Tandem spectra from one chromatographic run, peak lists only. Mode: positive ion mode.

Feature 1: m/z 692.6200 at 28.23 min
mass=369.355, int=45
mass=370.358, int=100
mass=371.444, int=57
mass=674.702, int=3
mass=675.681, int=37

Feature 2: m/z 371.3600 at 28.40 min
mass=162.116, int=47
mass=190.218, int=38
mass=204.177, int=43
mass=216.189, int=49
mass=230.156, int=40
mass=234.243, int=39
mass=243.217, int=51
mass=244.215, int=100
mass=245.201, int=41
mass=258.230, int=73
mass=259.229, int=41
mass=260.230, int=71
mass=274.247, int=53
mass=288.274, int=59

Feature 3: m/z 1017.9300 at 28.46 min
mass=369.324, int=100
mass=493.465, int=9
mass=565.536, int=8
mass=647.619, int=26
mass=649.620, int=56
mass=661.668, int=3
mass=729.753, int=5
mass=737.779, int=3

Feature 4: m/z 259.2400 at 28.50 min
mass=119.078, int=14
mass=123.067, int=11
mass=133.066, int=44
mass=135.106, int=20
mass=147.131, int=81
mass=149.158, int=33
mass=151.174, int=15
mass=161.184, int=32
mass=163.178, int=29
mass=165.216, int=11
mass=175.170, int=44
mass=189.176, int=49
mass=203.243, int=100
mass=231.252, int=18

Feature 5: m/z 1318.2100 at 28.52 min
mass=538.691, int=11
mass=849.468, int=10
mass=889.624, int=12
mass=949.829, int=13
mass=1022.104, int=12
mass=1159.481, int=9
mass=1174.523, int=13
mass=1205.290, int=13
mass=1227.821, int=12
mass=1268.014, int=21
mass=1272.284, int=14
mass=1299.295, int=11
mass=1300.630, int=14
mass=1318.225, int=100

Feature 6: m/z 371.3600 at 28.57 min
mass=136.078, int=46
mass=148.103, int=46
mass=162.167, int=59
mass=190.172, int=41
mass=204.174, int=43
mass=205.226, int=41
mass=234.234, int=61
mass=244.219, int=100
mass=245.243, int=60
mass=258.313, int=51
mass=259.239, int=58
mass=260.303, int=48
mass=261.316, int=45
mass=289.283, int=61

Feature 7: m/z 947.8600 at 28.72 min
mass=579.497, int=79
mass=605.605, int=38
mass=606.598, int=28
mass=623.544, int=74
mass=624.559, int=30
mass=647.612, int=25
mass=648.646, int=35
mass=663.465, int=29
mass=665.586, int=64
mass=666.566, int=45
mass=667.571, int=100
mass=674.696, int=24
mass=888.013, int=22
mass=930.800, int=25

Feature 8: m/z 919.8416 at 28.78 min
mass=578.630, int=16
mass=591.585, int=10
mass=592.657, int=25
mass=603.579, int=19
mass=604.615, int=35
mass=606.598, int=11
mass=619.717, int=41
mass=620.670, int=100
mass=631.703, int=13
mass=632.658, int=32
mass=645.516, int=15
mass=646.612, int=19
mass=902.950, int=25
mass=919.832, int=67

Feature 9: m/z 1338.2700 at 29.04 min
mass=680.722, int=100
mass=969.426, int=8
mass=1057.994, int=14
mass=1060.176, int=10
mass=1099.089, int=8
mass=1118.165, int=8
mass=1208.312, int=13
mass=1278.337, int=20
mass=1280.270, int=16
mass=1292.159, int=16
mass=1302.371, int=31
mass=1319.091, int=17
mass=1320.231, int=26
mass=1321.044, int=14

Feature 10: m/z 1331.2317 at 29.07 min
mass=636.550, int=5
mass=673.718, int=26
mass=674.669, int=11
mass=680.719, int=100
mass=1269.993, int=6
mass=1279.993, int=13
mass=1295.486, int=5
mass=1296.234, int=16
mass=1299.220, int=13
mass=1313.334, int=38

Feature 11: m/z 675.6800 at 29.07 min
mass=305.195, int=70
mass=306.198, int=100
mass=307.182, int=41
mass=369.281, int=20
mass=370.396, int=5
mass=371.442, int=4
mass=675.673, int=16

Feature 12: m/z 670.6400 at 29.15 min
mass=303.215, int=100
mass=313.322, int=4
mass=346.992, int=5
mass=369.371, int=37
mass=371.390, int=37
mass=460.270, int=3
mass=532.573, int=5
mass=558.550, int=6
mass=581.682, int=4
mass=586.152, int=4
mass=612.367, int=3
mass=624.405, int=6
mass=632.748, int=6
mass=653.593, int=17

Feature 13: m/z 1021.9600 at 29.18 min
mass=369.299, int=91
mass=370.354, int=100
mass=371.305, int=33
mass=650.667, int=13
mass=651.780, int=29
mass=652.703, int=43
mass=653.678, int=38
mass=690.726, int=13
mass=698.692, int=11
mass=699.632, int=13
mass=732.729, int=21
mass=733.617, int=21
mass=738.717, int=34
mass=739.726, int=45

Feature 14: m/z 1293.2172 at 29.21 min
mass=404.367, int=20
mass=523.282, int=23
mass=788.411, int=46
mass=977.181, int=40
mass=1039.815, int=57
mass=1042.019, int=50
mass=1059.981, int=66
mass=1131.285, int=23
mass=1163.359, int=26
mass=1178.991, int=33
mass=1180.373, int=43
mass=1205.524, int=29
mass=1233.469, int=100
mass=1275.227, int=28

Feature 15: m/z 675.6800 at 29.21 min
mass=305.191, int=77
mass=306.200, int=100
mass=307.211, int=39
mass=370.350, int=4
mass=371.416, int=3

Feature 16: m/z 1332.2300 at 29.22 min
mass=459.499, int=44
mass=673.596, int=37
mass=674.779, int=51
mass=1187.019, int=59
mass=1198.060, int=99
mass=1237.153, int=49
mass=1246.908, int=70
mass=1248.267, int=39
mass=1274.384, int=47
mass=1280.021, int=30
mass=1314.156, int=100

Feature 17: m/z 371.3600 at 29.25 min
mass=136.076, int=61
mass=162.148, int=84
mass=190.148, int=59
mass=204.165, int=57
mass=234.211, int=78
mass=244.219, int=100
mass=245.216, int=95
mass=258.210, int=75
mass=259.220, int=82
mass=260.244, int=79
mass=261.256, int=66
mass=274.275, int=62
mass=288.290, int=64
mass=289.287, int=87

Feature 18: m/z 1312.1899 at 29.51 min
mass=838.487, int=37
mass=1161.843, int=58
mass=1227.398, int=82
mass=1230.333, int=76
mass=1244.161, int=33
mass=1245.125, int=36
mass=1248.909, int=38
mass=1250.768, int=38
mass=1252.382, int=95
mass=1254.267, int=39
mass=1267.274, int=44
mass=1279.040, int=34
mass=1294.244, int=100
mass=1295.075, int=36

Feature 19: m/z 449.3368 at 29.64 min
mass=285.032, int=33
mass=298.965, int=17
mass=361.255, int=15
mass=363.065, int=22
mass=364.089, int=28
mass=364.970, int=27
mass=367.129, int=45
mass=380.973, int=36
mass=389.249, int=38
mass=391.333, int=42
mass=413.373, int=15
mass=431.310, int=72
mass=432.434, int=23
mass=449.333, int=100

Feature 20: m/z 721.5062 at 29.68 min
mass=351.247, int=53
mass=352.227, int=42
mass=595.440, int=34
mass=597.577, int=64
mass=635.706, int=47
mass=636.409, int=61
mass=637.185, int=44
mass=639.390, int=65
mass=640.058, int=34
mass=653.279, int=36
mass=661.404, int=86
mass=663.553, int=61
mass=703.431, int=100
mass=704.655, int=34

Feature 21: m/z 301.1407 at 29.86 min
mass=95.113, int=22
mass=145.057, int=25
mass=163.196, int=25
mass=171.159, int=63
mass=215.773, int=25
mass=219.169, int=100
mass=227.120, int=55
mass=240.217, int=34
mass=241.012, int=66
mass=242.106, int=32
mass=245.151, int=65
mass=259.316, int=35
mass=283.093, int=99
mass=284.154, int=42

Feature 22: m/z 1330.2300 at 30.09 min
mass=675.649, int=65
mass=676.592, int=100
mass=677.600, int=62
mass=931.958, int=3
mass=961.018, int=3
mass=1023.780, int=4
mass=1197.870, int=3
mass=1242.311, int=4
mass=1248.465, int=4
mass=1262.264, int=9
mass=1268.034, int=4
mass=1275.870, int=3
mass=1295.941, int=5
mass=1312.342, int=6

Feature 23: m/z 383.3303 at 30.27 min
mass=157.152, int=10
mass=163.102, int=10
mass=243.074, int=7
mass=247.180, int=9
mass=253.174, int=7
mass=271.120, int=8
mass=295.082, int=10
mass=301.140, int=100
mass=309.229, int=7
mass=323.163, int=23
mass=325.219, int=13
mass=327.141, int=8
mass=365.288, int=60
mass=366.294, int=7

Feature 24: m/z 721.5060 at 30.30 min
mass=397.170, int=39
mass=571.047, int=41
mass=597.468, int=87
mass=598.597, int=35
mass=636.320, int=71
mass=639.342, int=99
mass=640.160, int=37
mass=653.271, int=42
mass=661.201, int=100
mass=661.939, int=47
mass=663.429, int=64
mass=702.736, int=60
mass=703.662, int=53
mass=704.671, int=50

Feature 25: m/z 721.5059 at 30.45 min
mass=397.285, int=33
mass=595.316, int=33
mass=597.618, int=88
mass=636.229, int=77
mass=637.244, int=38
mass=639.157, int=89
mass=640.198, int=46
mass=652.959, int=40
mass=654.059, int=63
mass=661.327, int=100
mass=662.384, int=35
mass=663.418, int=87
mass=702.764, int=52
mass=703.677, int=86

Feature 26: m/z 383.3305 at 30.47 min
mass=109.131, int=4
mass=157.108, int=6
mass=163.152, int=13
mass=177.146, int=4
mass=243.272, int=4
mass=247.191, int=8
mass=295.105, int=8
mass=301.156, int=100
mass=309.243, int=5
mass=323.198, int=9
mass=325.214, int=6
mass=326.981, int=8
mass=365.263, int=59
mass=366.219, int=4

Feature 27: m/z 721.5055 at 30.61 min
mass=397.378, int=22
mass=597.514, int=59
mass=603.336, int=19
mass=623.877, int=23
mass=635.384, int=21
mass=636.429, int=49
mass=639.221, int=49
mass=653.162, int=25
mass=661.197, int=80
mass=662.432, int=20
mass=663.391, int=59
mass=702.870, int=38
mass=703.735, int=100
mass=712.818, int=21

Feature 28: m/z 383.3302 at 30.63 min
mass=157.146, int=9
mass=175.081, int=6
mass=239.266, int=8
mass=247.291, int=17
mass=253.297, int=6
mass=255.063, int=5
mass=271.280, int=6
mass=299.098, int=8
mass=301.212, int=100
mass=323.195, int=15
mass=325.251, int=10
mass=327.148, int=12
mass=365.362, int=73
mass=366.273, int=8

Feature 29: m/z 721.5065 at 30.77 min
mass=582.048, int=24
mass=585.223, int=32
mass=597.579, int=68
mass=635.805, int=28
mass=636.427, int=27
mass=637.049, int=48
mass=639.104, int=100
mass=640.025, int=52
mass=653.101, int=48
mass=661.415, int=77
mass=663.397, int=81
mass=702.856, int=42
mass=703.743, int=91
mass=704.742, int=23

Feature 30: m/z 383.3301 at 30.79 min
mass=157.129, int=8
mass=163.088, int=5
mass=197.095, int=5
mass=219.154, int=6
mass=247.219, int=9
mass=295.133, int=6
mass=297.769, int=6
mass=301.163, int=100
mass=309.286, int=6
mass=323.152, int=15
mass=325.138, int=12
mass=327.160, int=10
mass=365.260, int=59
mass=366.305, int=8

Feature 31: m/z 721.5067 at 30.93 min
mass=397.337, int=22
mass=541.296, int=23
mass=571.372, int=27
mass=586.000, int=27
mass=597.530, int=49
mass=635.789, int=18
mass=636.494, int=62
mass=639.167, int=56
mass=640.259, int=29
mass=653.127, int=18
mass=661.417, int=100
mass=663.558, int=41
mass=702.812, int=27
mass=703.583, int=34

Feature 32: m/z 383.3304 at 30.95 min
mass=105.096, int=6
mass=157.093, int=10
mass=161.063, int=7
mass=163.196, int=9
mass=247.239, int=12
mass=267.151, int=6
mass=271.144, int=6
mass=301.192, int=100
mass=309.233, int=8
mass=315.046, int=5
mass=323.168, int=13
mass=325.255, int=9
mass=327.171, int=15
mass=365.282, int=78

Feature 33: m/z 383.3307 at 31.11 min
mass=157.141, int=8
mass=163.162, int=6
mass=247.246, int=15
mass=251.239, int=5
mass=253.211, int=7
mass=257.138, int=8
mass=295.242, int=11
mass=301.191, int=100
mass=323.191, int=17
mass=325.217, int=11
mass=327.185, int=9
mass=355.343, int=4
mass=365.388, int=68
mass=366.287, int=6

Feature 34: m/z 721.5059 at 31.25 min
mass=184.110, int=31
mass=556.985, int=27
mass=571.202, int=32
mass=595.177, int=32
mass=597.509, int=55
mass=634.939, int=27
mass=636.292, int=43
mass=639.267, int=91
mass=640.240, int=42
mass=653.353, int=56
mass=661.122, int=100
mass=663.470, int=46
mass=677.154, int=32
mass=703.138, int=90

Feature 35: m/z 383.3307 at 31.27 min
mass=157.084, int=5
mass=163.190, int=9
mass=253.204, int=12
mass=257.288, int=5
mass=271.209, int=5
mass=295.252, int=8
mass=301.285, int=100
mass=309.258, int=4
mass=323.337, int=10
mass=325.220, int=11
mass=327.160, int=7
mass=355.398, int=5
mass=365.304, int=58
mass=366.349, int=9

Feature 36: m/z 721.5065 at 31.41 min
mass=571.255, int=33
mass=595.438, int=39
mass=597.520, int=71
mass=636.625, int=58
mass=637.378, int=33
mass=639.203, int=67
mass=653.357, int=59
mass=661.311, int=87
mass=662.454, int=76
mass=663.564, int=72
mass=677.794, int=27
mass=685.448, int=35
mass=702.671, int=31
mass=703.631, int=100

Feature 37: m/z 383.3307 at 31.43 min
mass=157.034, int=7
mass=163.101, int=11
mass=247.273, int=15
mass=273.202, int=6
mass=285.181, int=6
mass=295.076, int=6
mass=301.209, int=100
mass=309.176, int=6
mass=323.117, int=7
mass=324.261, int=6
mass=325.121, int=18
mass=327.010, int=12
mass=365.317, int=71
mass=366.233, int=6

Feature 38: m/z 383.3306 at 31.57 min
mass=157.039, int=11
mass=163.131, int=8
mass=211.134, int=4
mass=219.081, int=7
mass=247.197, int=7
mass=253.136, int=10
mass=295.168, int=7
mass=301.239, int=100
mass=309.255, int=4
mass=323.250, int=13
mass=325.209, int=11
mass=327.148, int=9
mass=365.247, int=65
mass=366.324, int=11

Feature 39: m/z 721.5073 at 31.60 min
mass=397.390, int=27
mass=571.037, int=42
mass=597.600, int=99
mass=635.476, int=38
mass=636.301, int=76
mass=637.411, int=29
mass=639.193, int=63
mass=640.009, int=32
mass=653.141, int=56
mass=654.158, int=30
mass=661.391, int=100
mass=663.547, int=41
mass=702.987, int=38
mass=703.937, int=79

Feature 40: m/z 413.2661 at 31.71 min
mass=170.981, int=4
mass=189.082, int=3
mass=283.258, int=2
mass=301.165, int=62
mass=302.113, int=6
mass=325.181, int=2
mass=329.197, int=2
mass=330.382, int=3
mass=331.173, int=4
mass=345.056, int=3
mass=353.198, int=5
mass=355.263, int=4
mass=395.348, int=8
mass=413.271, int=100

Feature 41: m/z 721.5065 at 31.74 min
mass=351.246, int=46
mass=571.647, int=50
mass=597.640, int=88
mass=636.417, int=78
mass=637.253, int=42
mass=639.218, int=48
mass=639.993, int=46
mass=653.099, int=50
mass=654.089, int=41
mass=661.568, int=59
mass=663.430, int=100
mass=677.436, int=36
mass=702.737, int=31
mass=703.679, int=69

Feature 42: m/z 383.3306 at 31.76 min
mass=157.194, int=7
mass=163.097, int=6
mass=233.180, int=6
mass=247.168, int=15
mass=285.193, int=6
mass=295.274, int=7
mass=301.166, int=100
mass=309.208, int=8
mass=323.111, int=16
mass=325.128, int=10
mass=327.183, int=10
mass=355.424, int=7
mass=365.278, int=60
mass=366.227, int=11

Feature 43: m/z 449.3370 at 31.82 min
mass=285.009, int=51
mass=299.039, int=49
mass=306.157, int=16
mass=343.131, int=20
mass=362.780, int=21
mass=363.836, int=17
mass=364.873, int=25
mass=367.052, int=66
mass=380.993, int=63
mass=389.283, int=81
mass=390.274, int=35
mass=391.051, int=76
mass=405.049, int=18
mass=431.307, int=100

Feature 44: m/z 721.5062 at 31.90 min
mass=571.130, int=36
mass=595.533, int=29
mass=597.608, int=75
mass=603.375, int=25
mass=636.443, int=61
mass=639.180, int=66
mass=640.175, int=100
mass=653.149, int=48
mass=654.225, int=43
mass=660.763, int=25
mass=661.367, int=81
mass=662.161, int=28
mass=663.405, int=54
mass=703.490, int=85

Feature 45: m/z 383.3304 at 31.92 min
mass=157.204, int=5
mass=163.151, int=8
mass=247.230, int=13
mass=253.314, int=8
mass=271.312, int=7
mass=295.241, int=7
mass=299.111, int=7
mass=301.214, int=100
mass=309.173, int=8
mass=323.183, int=14
mass=325.381, int=8
mass=327.123, int=12
mass=365.316, int=62
mass=366.213, int=8

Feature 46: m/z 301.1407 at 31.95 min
mass=161.092, int=18
mass=171.223, int=13
mass=185.131, int=11
mass=186.192, int=17
mass=203.074, int=14
mass=219.021, int=100
mass=232.852, int=9
mass=241.066, int=11
mass=243.188, int=33
mass=245.064, int=58
mass=255.249, int=18
mass=265.191, int=10
mass=283.173, int=54
mass=285.120, int=13

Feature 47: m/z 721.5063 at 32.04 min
mass=597.400, int=89
mass=635.519, int=33
mass=636.184, int=100
mass=637.145, int=62
mass=639.184, int=47
mass=640.066, int=50
mass=647.307, int=29
mass=652.978, int=36
mass=654.043, int=38
mass=661.294, int=87
mass=662.495, int=27
mass=663.550, int=53
mass=703.600, int=65
mass=704.814, int=30

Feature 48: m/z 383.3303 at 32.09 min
mass=157.147, int=6
mass=229.222, int=6
mass=233.014, int=5
mass=247.281, int=6
mass=253.235, int=5
mass=295.242, int=9
mass=298.716, int=7
mass=301.236, int=100
mass=303.304, int=7
mass=323.261, int=20
mass=325.215, int=15
mass=327.209, int=14
mass=365.330, int=55
mass=366.354, int=8

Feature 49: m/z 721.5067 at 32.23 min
mass=557.984, int=28
mass=597.589, int=60
mass=636.167, int=100
mass=637.245, int=26
mass=639.095, int=65
mass=640.115, int=32
mass=647.482, int=31
mass=653.126, int=42
mass=654.184, int=41
mass=661.398, int=55
mass=663.542, int=52
mass=702.469, int=37
mass=703.697, int=57
mass=704.637, int=41

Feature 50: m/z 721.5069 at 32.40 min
mass=557.243, int=25
mass=595.299, int=38
mass=597.539, int=62
mass=636.208, int=100
mass=637.154, int=40
mass=639.237, int=67
mass=640.233, int=37
mass=653.017, int=35
mass=660.901, int=53
mass=661.741, int=38
mass=663.360, int=65
mass=664.022, int=32
mass=702.788, int=38
mass=703.611, int=83

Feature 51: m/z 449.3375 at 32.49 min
mass=285.078, int=40
mass=299.045, int=26
mass=313.165, int=19
mass=362.342, int=19
mass=363.020, int=28
mass=364.080, int=24
mass=367.032, int=69
mass=380.942, int=54
mass=389.305, int=64
mass=391.352, int=56
mass=413.459, int=19
mass=431.455, int=100
mass=432.275, int=26
mass=449.342, int=82

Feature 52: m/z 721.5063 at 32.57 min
mass=557.165, int=36
mass=595.450, int=42
mass=623.483, int=39
mass=635.499, int=38
mass=636.389, int=60
mass=637.314, int=47
mass=639.249, int=100
mass=640.151, int=80
mass=653.249, int=54
mass=661.029, int=59
mass=661.902, int=62
mass=663.343, int=55
mass=703.678, int=78
mass=704.391, int=54

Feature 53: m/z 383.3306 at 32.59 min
mass=157.093, int=10
mass=163.185, int=7
mass=247.132, int=13
mass=253.158, int=7
mass=271.211, int=7
mass=295.192, int=9
mass=301.158, int=100
mass=309.116, int=7
mass=321.249, int=6
mass=323.015, int=12
mass=325.289, int=11
mass=327.145, int=13
mass=365.356, int=81
mass=366.262, int=6

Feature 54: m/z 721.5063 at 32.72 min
mass=558.310, int=27
mass=576.454, int=25
mass=597.619, int=79
mass=623.507, int=28
mass=634.943, int=47
mass=636.181, int=100
mass=637.074, int=50
mass=639.282, int=78
mass=653.443, int=51
mass=661.334, int=99
mass=663.423, int=64
mass=702.733, int=38
mass=703.677, int=78
mass=704.525, int=64

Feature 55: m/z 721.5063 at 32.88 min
mass=557.238, int=24
mass=571.586, int=26
mass=597.542, int=100
mass=636.124, int=82
mass=637.006, int=57
mass=639.062, int=51
mass=640.022, int=67
mass=653.101, int=55
mass=661.365, int=63
mass=662.305, int=25
mass=663.479, int=60
mass=702.796, int=77
mass=703.568, int=33
mass=704.460, int=52

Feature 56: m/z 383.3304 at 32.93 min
mass=163.169, int=8
mass=191.238, int=5
mass=247.192, int=12
mass=295.131, int=7
mass=301.172, int=100
mass=315.067, int=5
mass=323.235, int=13
mass=325.147, int=17
mass=327.071, int=7
mass=341.254, int=5
mass=347.212, int=5
mass=355.369, int=5
mass=365.247, int=71
mass=366.278, int=11

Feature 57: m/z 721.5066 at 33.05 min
mass=397.284, int=28
mass=557.197, int=33
mass=597.562, int=61
mass=636.267, int=83
mass=637.153, int=52
mass=639.255, int=94
mass=640.202, int=52
mass=647.535, int=34
mass=654.032, int=43
mass=661.386, int=63
mass=663.509, int=100
mass=702.562, int=42
mass=703.792, int=42
mass=704.633, int=53

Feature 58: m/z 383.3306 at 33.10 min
mass=157.120, int=6
mass=163.175, int=10
mass=197.179, int=6
mass=239.289, int=8
mass=247.267, int=10
mass=295.272, int=7
mass=299.197, int=6
mass=301.174, int=100
mass=309.203, int=6
mass=323.215, int=13
mass=325.157, int=12
mass=327.110, int=12
mass=365.300, int=71
mass=366.324, int=7

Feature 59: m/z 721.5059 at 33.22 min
mass=557.314, int=43
mass=571.286, int=27
mass=597.653, int=45
mass=634.747, int=26
mass=636.141, int=51
mass=637.060, int=40
mass=639.155, int=55
mass=653.082, int=71
mass=661.386, int=100
mass=662.233, int=27
mass=663.678, int=52
mass=677.214, int=42
mass=703.848, int=67
mass=704.670, int=29

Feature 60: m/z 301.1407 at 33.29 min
mass=121.127, int=27
mass=137.048, int=36
mass=189.217, int=42
mass=200.238, int=28
mass=209.173, int=23
mass=213.221, int=38
mass=216.079, int=18
mass=219.204, int=69
mass=227.124, int=29
mass=239.169, int=25
mass=241.285, int=34
mass=242.999, int=18
mass=245.188, int=80
mass=283.308, int=100

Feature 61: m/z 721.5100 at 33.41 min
mass=397.352, int=20
mass=557.466, int=25
mass=572.025, int=21
mass=595.526, int=26
mass=597.536, int=58
mass=636.368, int=100
mass=639.162, int=79
mass=640.202, int=20
mass=661.224, int=73
mass=661.958, int=22
mass=663.318, int=63
mass=676.996, int=21
mass=703.830, int=85
mass=704.752, int=54

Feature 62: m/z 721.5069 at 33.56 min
mass=397.315, int=54
mass=571.091, int=46
mass=595.563, int=24
mass=597.588, int=100
mass=636.418, int=40
mass=639.181, int=70
mass=640.192, int=40
mass=653.156, int=33
mass=661.273, int=67
mass=662.248, int=31
mass=663.403, int=44
mass=678.574, int=27
mass=702.677, int=28
mass=703.609, int=80

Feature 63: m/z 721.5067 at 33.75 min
mass=397.353, int=8
mass=570.979, int=7
mass=595.509, int=12
mass=597.640, int=12
mass=636.147, int=16
mass=637.157, int=7
mass=639.490, int=27
mass=653.020, int=7
mass=654.155, int=10
mass=661.447, int=22
mass=663.410, int=11
mass=702.808, int=13
mass=703.827, int=11
mass=721.498, int=100

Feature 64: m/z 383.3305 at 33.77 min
mass=157.187, int=7
mass=229.277, int=5
mass=239.234, int=5
mass=247.251, int=10
mass=251.172, int=5
mass=253.122, int=7
mass=295.308, int=5
mass=301.230, int=100
mass=323.236, int=16
mass=324.245, int=5
mass=325.233, int=11
mass=327.117, int=13
mass=365.387, int=65
mass=366.411, int=6

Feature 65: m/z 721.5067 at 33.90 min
mass=397.330, int=44
mass=595.401, int=32
mass=597.595, int=51
mass=617.184, int=47
mass=636.416, int=84
mass=637.149, int=27
mass=639.260, int=82
mass=640.109, int=43
mass=653.302, int=31
mass=661.416, int=74
mass=662.413, int=25
mass=663.583, int=100
mass=702.774, int=27
mass=703.803, int=67

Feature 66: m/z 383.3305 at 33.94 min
mass=157.184, int=7
mass=163.204, int=9
mass=247.283, int=13
mass=253.216, int=8
mass=295.272, int=6
mass=301.193, int=94
mass=309.176, int=8
mass=323.267, int=13
mass=324.197, int=6
mass=325.225, int=15
mass=327.135, int=10
mass=355.320, int=6
mass=365.273, int=70
mass=383.327, int=100

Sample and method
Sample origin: Homo sapiens
Acquired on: LTQ Velos ETD
Material: blood plasma
Method: LC-MS/MS lipidomics positive mode
Clinical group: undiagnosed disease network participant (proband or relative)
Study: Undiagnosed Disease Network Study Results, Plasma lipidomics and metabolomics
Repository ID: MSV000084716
